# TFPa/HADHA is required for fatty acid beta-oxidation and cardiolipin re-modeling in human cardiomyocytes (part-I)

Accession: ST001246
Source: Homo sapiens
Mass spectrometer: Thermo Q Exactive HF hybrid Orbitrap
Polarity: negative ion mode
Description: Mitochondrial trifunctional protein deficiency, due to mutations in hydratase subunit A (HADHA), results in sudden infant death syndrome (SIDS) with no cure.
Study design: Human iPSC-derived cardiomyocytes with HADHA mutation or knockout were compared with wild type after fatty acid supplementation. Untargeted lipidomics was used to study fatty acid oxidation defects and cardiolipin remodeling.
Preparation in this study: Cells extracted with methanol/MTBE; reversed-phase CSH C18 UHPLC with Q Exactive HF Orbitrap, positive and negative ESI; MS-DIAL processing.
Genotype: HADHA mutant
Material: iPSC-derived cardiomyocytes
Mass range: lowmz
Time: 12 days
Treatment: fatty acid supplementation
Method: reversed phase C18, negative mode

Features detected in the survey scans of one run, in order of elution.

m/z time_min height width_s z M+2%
236.9711 2.94 1.7e5 6 - -
393.5901 2.94 1.6e5 2 - -
100.8285 2.94 7.5e5 3 - -
246.9811 2.94 2.6e5 3 - -
181.0086 2.94 2.4e5 3 - -
160.9728 2.94 2.2e5 4 - -
316.1041 2.94 1.5e5 5 - -
491.3598 2.95 7.2e5 4 1 -
230.0487 2.95 2.3e5 7 - -
141.0522 2.95 1.7e5 3 - -
599.5263 2.95 1.6e5 3 - -
413.3876 2.95 1.3e5 2 - -
212.1294 2.96 7.6e5 14 - -
449.3123 2.96 6.5e5 5 1 -
212.0216 2.96 4.5e5 3 - -
299.0059 2.96 2.2e5 3 - -
395.2654 2.96 2.1e5 4 - -
627.5576 2.96 1.9e5 3 - -
208.3517 2.96 1.6e5 6 - -
118.0034 2.96 1.9e5 11 - -
481.3310 2.96 1.7e5 4 - -
270.9749 2.96 1.6e5 6 - -
284.9906 2.96 1.5e5 23 - -
134.8935 2.98 2.3e5 6 - -
359.2804 2.98 2.1e5 2 - -
212.1342 2.99 5.5e5 2 - -
141.0000 2.99 4.7e5 8 - -
130.0399 3.01 4.4e5 12 - -
121.9428 3.01 2.0e5 6 - -
212.0216 3.02 4.9e5 5 - -
415.2833 3.02 1.9e5 2 1 -
116.9332 3.02 1.5e5 8 - -
105.0446 3.03 1.3e5 7 - -
215.8983 3.04 1.4e5 19 - -
467.3377 3.05 6.2e5 2 1 -
212.0931 3.05 2.1e5 6 - -
443.2932 3.05 1.9e5 2 - -
351.2329 3.05 1.7e5 2 - -
212.0846 3.06 9.7e5 84 - -
453.3223 3.06 2.7e5 2 - -
301.2536 3.06 2.1e5 3 - -
477.3436 3.06 1.3e5 3 - -
141.0001 3.08 4.9e5 11 - -
393.2846 3.08 2.4e5 12 - -
212.0966 3.08 1.3e5 5 - -
750.3902 3.08 4.2e5 2 1 -
212.0900 3.08 3.7e5 41 - -
714.4134 3.08 2.6e5 2 - -
133.0508 3.08 1.3e5 2 - -
399.3117 3.09 7.7e5 3 1 -
106.0398 3.09 5.1e5 10 - -
120.0555 3.09 5.0e5 23 - -
395.2648 3.09 3.9e5 2 - -
122.0347 3.09 2.6e5 14 - -
385.2958 3.09 2.1e5 2 - -
269.0885 3.09 2.1e5 5 - -
212.0556 3.09 2.1e5 2 - -
420.3228 3.09 1.5e5 2 - -
287.9943 3.09 1.5e5 2 - -
108.0191 3.09 1.3e5 13 - -
293.1760 3.10 5.9e5 5 - -
381.3121 3.10 3.3e5 3 - -
148.0505 3.10 2.5e5 24 - -
523.2573 3.10 2.4e5 4 - -
405.2597 3.10 2.4e5 3 - -
117.9274 3.10 2.2e5 5 - -
222.0165 3.10 1.6e5 4 - -
281.9582 3.11 1.1e6 3 - -
473.2828 3.11 9.9e5 2 1 -
437.3038 3.11 9.3e5 2 - -
341.2227 3.11 6.8e5 3 - -
461.3481 3.11 6.0e5 2 - -
289.1802 3.11 5.5e5 3 - -
277.5259 3.11 4.6e5 1 - -
439.3009 3.11 2.8e5 2 - -
114.3292 3.11 2.8e5 3 - -
729.6261 3.11 2.7e5 3 - -
687.5786 3.11 2.7e5 3 - -
323.2565 3.11 2.6e5 3 - -
211.2286 3.11 2.5e5 4 - -
343.2198 3.11 1.6e5 3 - -
383.1894 3.11 1.3e5 2 - -
681.5682 3.11 1.1e6 3 1 -
468.3150 3.11 9.4e5 3 - -
379.2517 3.11 7.1e5 3 1 -
671.2683 3.11 4.5e5 1 - -
402.3125 3.11 4.1e5 3 - -
441.2533 3.11 3.5e5 3 - -
319.2410 3.11 3.2e5 2 - -
102.9307 3.11 1.7e5 8 - -
343.2853 3.11 1.6e5 2 - -
447.2702 3.12 1.0e6 4 1 -
139.0059 3.12 8.3e5 4 - -
481.3305 3.12 8.0e5 4 1 24
325.1843 3.12 7.2e5 4 1 -
671.5220 3.12 6.5e5 3 1 -
311.1686 3.12 4.9e5 4 - -
220.0197 3.12 4.1e5 5 - -
419.3199 3.12 4.0e5 4 - -
339.1996 3.12 3.4e5 4 - -
